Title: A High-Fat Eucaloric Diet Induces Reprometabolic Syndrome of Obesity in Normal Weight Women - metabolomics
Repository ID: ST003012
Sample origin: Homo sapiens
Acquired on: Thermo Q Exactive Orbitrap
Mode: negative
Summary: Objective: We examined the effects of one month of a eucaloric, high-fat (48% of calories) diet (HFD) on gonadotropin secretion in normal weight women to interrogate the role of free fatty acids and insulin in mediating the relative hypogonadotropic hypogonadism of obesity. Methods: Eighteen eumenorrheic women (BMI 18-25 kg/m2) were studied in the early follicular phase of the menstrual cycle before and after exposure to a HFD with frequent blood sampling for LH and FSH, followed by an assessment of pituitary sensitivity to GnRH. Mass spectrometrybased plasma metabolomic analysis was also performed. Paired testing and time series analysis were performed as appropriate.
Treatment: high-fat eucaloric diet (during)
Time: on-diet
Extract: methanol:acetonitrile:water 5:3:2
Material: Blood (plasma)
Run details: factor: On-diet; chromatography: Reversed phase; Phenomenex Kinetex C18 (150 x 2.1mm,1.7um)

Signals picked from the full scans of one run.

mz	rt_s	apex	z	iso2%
330.122	212	1.1e5	-	-
728.552	212	1.0e5	-	-
238.093	212	9.8e4	-	-
271.095	212	9.1e4	-	-
139.014	212	8.8e4	-	-
242.080	212	6.8e4	-	-
164.057	213	2.2e5	-	-
377.290	213	8.3e4	-	-
137.939	213	7.7e4	-	-
139.061	213	7.7e4	-	-
140.985	213	7.5e4	-	-
701.536	213	7.0e4	-	-
124.058	213	6.6e4	-	-
85.003	213	2.7e5	-	-
249.089	214	2.1e5	-	-
159.050	214	1.4e5	-	-
109.998	214	7.5e4	-	-
116.924	214	3.0e5	-	-
119.043	214	2.4e5	-	-
106.010	214	1.7e5	-	-
265.096	214	1.7e5	-	-
187.037	214	1.2e5	-	-
246.100	214	8.6e4	-	-
266.080	214	8.4e4	-	-
228.108	214	6.8e4	-	-
111.038	214	6.3e4	-	-
294.123	215	8.3e4	-	-
94.028	215	1.0e5	-	-
150.030	216	4.4e5	-	-
80.000	216	3.8e5	-	-
109.003	216	3.3e5	-	-
135.019	216	2.9e5	-	-
106.003	216	2.8e5	-	-
250.085	216	2.6e5	-	-
103.016	216	2.4e5	-	-
181.051	216	2.3e5	-	-
185.046	216	2.3e5	-	-
144.043	216	2.2e5	-	-
121.003	216	2.0e5	-	-
148.014	216	2.0e5	-	-
212.057	216	1.9e5	-	-
114.008	216	1.8e5	-	-
167.035	216	1.7e5	-	-
128.024	216	1.6e5	-	-
154.040	216	1.5e5	-	-
77.013	216	1.4e5	-	-
110.023	216	1.4e5	-	-
82.016	216	1.3e5	-	-
124.998	216	1.3e5	-	-
202.037	216	1.1e5	-	-
137.071	216	9.7e4	-	-
105.018	216	8.5e4	-	-
215.093	216	8.4e4	-	-
129.019	216	8.3e4	-	-
117.931	216	8.3e4	-	-
153.030	216	8.2e4	-	-
109.014	216	7.7e4	-	-
162.049	216	7.2e4	-	-
332.138	216	1.7e5	-	-
212.077	216	1.1e5	-	-
221.058	216	1.0e5	-	-
248.080	216	9.6e4	-	-
186.086	216	6.6e4	-	-
128.009	216	8.7e4	-	-
159.041	216	7.8e4	-	-
147.075	217	9.0e4	-	-
321.122	217	7.2e4	-	-
121.059	217	2.9e5	-	-
176.046	217	1.5e5	-	-
290.116	217	1.4e5	-	-
180.041	217	1.1e5	-	-
246.100	217	7.2e4	-	-
279.111	217	3.7e5	-	-
197.057	217	3.6e5	-	-
173.065	217	3.0e5	-	-
256.095	217	1.6e5	-	-
318.122	217	1.4e5	-	-
284.127	217	1.2e5	-	-
96.044	217	8.9e4	-	-
176.065	217	8.0e4	-	-
688.582	217	7.0e4	-	-
106.046	218	1.5e5	-	-
127.014	218	1.2e5	-	-
106.051	218	1.0e5	-	-
137.082	218	1.3e5	-	-
171.042	218	1.1e5	-	-
295.143	218	8.1e4	-	-
148.087	218	7.7e4	-	-
359.149	218	7.1e4	-	-
595.495	218	6.8e4	-	-
311.296	218	9.5e4	-	-
330.123	219	6.3e4	-	-
346.154	219	7.3e4	-	-
166.025	219	6.6e4	-	-
174.933	219	6.6e4	-	-
256.132	220	6.3e4	-	-
132.038	220	4.2e5	-	-
133.014	220	3.9e5	-	-
138.030	220	3.9e5	-	-
136.014	220	3.9e5	-	-
144.019	220	3.7e5	-	-
123.019	220	3.6e5	-	-
190.036	220	3.4e5	-	-
156.031	220	3.4e5	-	-
121.027	220	3.0e5	-	-
165.041	220	2.9e5	-	-
162.041	220	2.9e5	-	-
172.026	220	2.9e5	-	-
133.998	220	2.8e5	-	-
175.025	220	2.7e5	-	-
130.027	220	2.5e5	-	-
160.025	220	2.4e5	-	-
142.015	220	2.4e5	-	-
158.035	220	2.4e5	-	-
151.025	220	2.4e5	-	-
227.068	220	2.3e5	-	-
213.053	220	2.3e5	-	-
121.014	220	2.2e5	-	-
132.030	220	2.0e5	-	-
189.041	220	1.9e5	-	-
144.030	220	1.8e5	-	-
171.030	220	1.8e5	-	-
161.010	220	1.8e5	-	-
123.038	220	1.8e5	-	-
148.025	220	1.7e5	-	-
187.037	220	1.7e5	-	-
183.042	220	1.6e5	-	-
145.038	220	1.5e5	-	-
204.052	220	1.5e5	-	-
117.027	220	1.4e5	-	-
202.037	220	1.4e5	-	-
160.014	220	1.2e5	-	-
236.069	220	1.2e5	-	-
266.080	220	1.1e5	-	-
199.037	220	9.6e4	-	-
201.053	220	9.6e4	-	-
129.019	220	8.4e4	-	-
200.077	220	8.1e4	-	-
200.069	220	6.0e4	-	-
200.057	221	3.6e5	-	-
198.042	221	2.4e5	-	-
168.031	221	1.9e5	-	-
162.030	221	1.8e5	-	-
149.009	221	1.8e5	-	-
184.026	221	1.4e5	-	-
157.015	221	1.3e5	-	-
140.024	221	1.2e5	-	-
225.053	221	9.2e4	-	-
106.010	221	1.4e5	-	-
182.950	222	2.0e5	-	-
235.074	222	2.0e5	-	-
185.066	222	1.3e5	-	-
116.961	222	1.2e5	-	-
180.041	222	6.6e4	-	-
106.051	222	9.7e4	-	-
98.011	222	9.0e4	-	-
162.049	222	6.8e4	-	-
116.923	222	4.3e5	-	-
205.966	223	1.4e5	-	-
103.016	223	9.4e4	-	-
82.016	223	9.2e4	-	-
99.990	223	7.8e4	-	-
177.041	223	2.1e5	-	-
140.939	223	1.4e5	-	-
96.019	223	1.3e5	-	-
112.014	223	1.1e5	-	-
140.009	223	1.0e5	-	-
116.940	223	8.7e4	-	-
174.933	223	8.7e4	-	-
176.065	223	8.0e4	-	-
109.014	223	7.7e4	-	-
79.016	223	7.5e4	-	-
92.013	223	7.4e4	-	-
220.084	223	6.7e4	-	-
297.153	223	6.7e4	-	-
106.037	224	3.9e5	-	-
106.028	224	1.3e5	-	-
185.074	224	8.4e4	-	-
179.093	224	7.7e4	-	-
106.047	224	7.5e4	-	-
159.938	224	4.3e5	-	-
156.944	224	2.0e5	-	-
132.922	224	2.0e5	-	-
467.287	224	6.7e4	-	-
100.925	224	6.5e4	-	-
139.069	224	6.1e4	-	-
213.097	224	6.0e4	-	-
277.004	224	5.6e4	-	-
106.044	225	2.3e5	-	-
137.054	225	1.2e5	-	-
248.080	225	1.0e5	-	-
178.066	225	8.2e4	-	-
137.071	225	7.9e4	-	-
215.093	225	6.6e4	-	-
201.957	225	1.2e5	-	-
246.100	225	9.0e4	-	-
236.094	225	8.3e4	-	-
129.031	225	6.7e4	-	-
169.061	225	6.2e4	-	-
346.993	225	4.0e5	-	-
